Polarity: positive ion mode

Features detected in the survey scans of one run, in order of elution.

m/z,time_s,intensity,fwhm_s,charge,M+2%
62.930,635,5.5e3,2,-,-
254.138,635,5.3e3,3,-,-
118.122,635,3.3e4,5,1,-
158.963,635,2.9e4,3,-,-
669.419,635,2.7e4,2,1,-
166.107,635,1.8e4,6,-,-
148.087,635,1.4e4,3,-,-
713.443,635,1.2e4,2,-,-
532.384,635,9.3e3,4,-,-
189.113,635,8.1e3,6,-,-
191.128,635,6.0e3,2,-,-
204.122,635,5.9e3,2,-,-
447.904,635,5.8e3,2,-,-
177.113,635,5.7e3,6,-,-
261.130,635,3.6e4,3,-,-
896.533,635,1.5e4,3,-,-
576.408,635,1.1e4,4,-,-
110.071,635,9.4e3,147,-,-
163.098,635,8.8e3,5,-,-
620.436,635,8.2e3,3,-,-
207.123,635,5.6e3,2,-,-
664.461,635,5.6e3,3,-,-
872.539,636,3.5e4,1,-,-
666.483,636,3.3e4,2,-,-
900.567,636,3.2e4,1,-,-
896.542,636,2.9e4,2,-,-
305.156,636,2.9e4,2,-,-
854.568,636,2.7e4,2,-,-
803.527,636,2.7e4,2,-,-
820.515,636,2.0e4,2,-,-
860.597,636,1.6e4,2,-,-
524.275,636,1.6e4,2,-,-
437.235,636,1.6e4,2,-,-
866.517,636,1.1e4,3,-,-
309.088,636,6.7e3,1,-,-
818.597,636,2.8e4,2,1,-
721.475,636,1.8e4,2,-,-
837.627,636,1.7e4,3,-,-
747.492,636,1.4e4,2,-,-
709.583,636,1.3e4,2,-,-
858.583,636,1.2e4,2,-,-
856.568,636,9.2e3,2,-,-
198.939,636,3.5e4,2,-,-
764.059,636,3.3e4,1,1,-
730.530,636,2.8e4,2,-,-
426.315,636,2.6e4,3,2,-
230.138,636,2.5e4,3,-,-
494.807,636,2.5e4,2,-,-
784.866,636,2.3e4,2,-,-
806.082,636,1.9e4,1,-,-
800.526,636,1.9e4,2,1,-
752.053,636,1.9e4,2,-,-
458.855,636,1.8e4,1,-,-
425.786,636,1.7e4,2,-,-
825.537,636,1.6e4,2,-,-
868.525,636,1.5e4,2,1,-
794.078,636,1.5e4,2,-,-
385.752,636,1.3e4,2,-,-
871.547,636,1.2e4,1,-,-
544.339,636,1.2e4,2,-,-
894.540,636,1.1e4,2,-,-
520.338,636,1.0e4,2,-,-
822.647,636,1.0e4,2,-,-
846.505,636,8.8e3,2,-,-
759.859,636,8.7e3,1,-,-
526.290,636,8.4e3,1,-,-
831.546,636,7.7e3,2,-,-
500.274,636,5.1e3,2,-,-
890.526,636,5.0e3,1,-,-
232.927,636,3.5e4,2,-,-
603.533,636,3.5e4,3,-,-
477.755,636,3.3e4,2,1,-
771.619,636,3.3e4,2,-,-
404.788,636,3.0e4,3,-,-
410.763,636,3.0e4,3,2,-
395.758,636,2.9e4,3,2,-
463.742,636,2.8e4,2,-,-
815.696,636,2.8e4,2,-,-
380.266,636,2.7e4,2,-,-
763.614,636,2.7e4,2,-,-
797.628,636,2.7e4,2,-,-
702.542,636,2.7e4,2,-,-
390.768,636,2.6e4,3,2,-
577.515,636,2.6e4,2,-,-
700.527,636,2.5e4,2,-,-
750.040,636,2.5e4,1,-,-
838.628,636,2.5e4,2,-,-
405.792,636,2.3e4,2,2,-
717.588,636,2.2e4,2,-,-
381.740,636,2.1e4,2,-,-
601.514,636,2.1e4,2,1,-
777.554,636,1.9e4,1,-,-
689.554,636,1.9e4,3,-,-
337.203,636,1.9e4,2,-,-
364.261,636,1.8e4,2,-,-
383.785,636,1.8e4,2,-,-
721.587,636,1.7e4,2,-,-
775.622,636,1.6e4,1,-,-
343.792,636,1.6e4,3,-,-
336.220,636,1.6e4,2,-,-
729.589,636,1.5e4,2,-,-
826.539,636,1.5e4,2,-,-
416.781,636,1.5e4,2,-,-
422.758,636,1.5e4,2,-,-
476.310,636,1.4e4,3,-,-
378.756,636,1.4e4,2,-,-
477.252,636,1.4e4,2,-,-
476.745,636,1.4e4,2,-,-
473.725,636,1.3e4,2,-,-
386.762,636,1.3e4,3,-,-
716.519,636,1.2e4,2,-,-
456.756,636,1.2e4,2,-,-
773.070,636,1.2e4,1,-,-
373.275,636,1.2e4,2,-,-
738.533,636,1.2e4,2,-,-
360.219,636,1.2e4,2,-,-
799.080,636,1.1e4,1,-,-
461.803,636,9.9e3,1,-,-
414.798,636,9.7e3,3,-,-
490.809,636,9.6e3,2,-,-
529.725,636,9.5e3,2,-,-
216.950,636,9.2e3,2,-,-
532.375,636,8.9e3,1,-,-
199.951,636,8.8e3,2,-,-
800.636,636,8.8e3,2,-,-
387.278,636,8.3e3,3,-,-
386.261,636,8.1e3,2,-,-
223.990,636,8.0e3,3,-,-
816.035,636,7.6e3,1,-,-
341.181,636,7.3e3,2,-,-
599.501,636,7.0e3,3,-,-
609.526,636,7.0e3,1,-,-
490.363,636,6.6e3,2,-,-
627.531,637,2.6e4,3,1,-
577.521,637,2.2e4,3,-,-
339.220,637,1.9e4,2,-,-
605.548,637,1.8e4,2,-,-
394.748,637,1.7e4,3,2,-
837.610,637,1.7e4,3,-,-
575.505,637,1.6e4,3,1,-
346.259,637,1.4e4,2,-,-
472.726,637,1.3e4,3,-,-
408.772,637,1.3e4,2,-,-
320.194,637,1.2e4,2,-,-
471.725,637,1.0e4,2,-,-
421.223,637,9.2e3,2,-,-
548.406,637,9.0e3,2,-,-
502.500,637,6.9e3,2,-,-
523.206,637,6.8e3,2,-,-
625.516,637,6.7e3,3,-,-
583.512,637,6.3e3,1,-,-
271.916,637,3.6e4,36,-,-
100.956,637,2.1e4,3,-,-
407.757,637,1.7e4,2,-,-
481.233,637,1.1e4,3,-,-
335.166,637,1.0e4,2,-,-
303.882,637,9.1e3,7,-,-
370.748,637,8.4e3,3,-,-
408.253,637,7.6e3,2,-,-
369.743,637,7.6e3,2,-,-
429.735,637,5.3e3,2,-,-
284.920,637,4.6e3,4,-,-
247.894,637,2.7e4,8,-,-
124.956,637,2.1e4,4,-,-
163.990,637,2.0e4,2,-,-
953.430,637,1.7e4,1,-,-
299.889,637,1.2e4,4,-,-
167.984,637,9.5e3,4,-,-
165.989,638,3.2e4,2,-,-
943.397,638,3.1e4,1,-,-
945.404,638,2.0e4,1,-,-
969.414,638,1.6e4,2,-,-
941.388,638,1.4e4,1,-,-
126.970,638,1.3e4,4,-,-
108.961,638,6.8e3,8,-,-
480.726,638,6.8e3,2,-,-
204.891,638,6.0e3,4,-,-
174.954,638,2.5e4,3,-,-
115.962,638,2.0e4,7,-,-
182.961,638,1.3e4,2,-,-
133.928,638,1.2e4,3,-,-
148.086,638,8.5e3,4,-,-
127.966,638,7.4e3,4,-,-
245.914,638,6.3e3,5,-,-
225.911,638,3.3e4,3,-,-
131.929,638,3.1e4,3,-,-
90.506,638,2.6e4,6,-,-
247.167,638,1.9e4,4,-,-
125.082,638,1.4e4,7,-,-
369.350,638,1.3e4,4,-,-
238.943,638,1.1e4,3,-,-
279.092,638,8.7e3,14,-,-
149.081,638,8.5e3,5,-,-
231.138,638,7.8e3,4,-,-
117.958,638,6.7e3,6,-,-
201.976,638,6.4e3,3,-,-
189.113,638,5.7e3,4,-,-
213.890,638,5.2e3,2,-,-
241.884,639,2.6e4,3,-,-
184.002,639,2.1e4,9,-,-
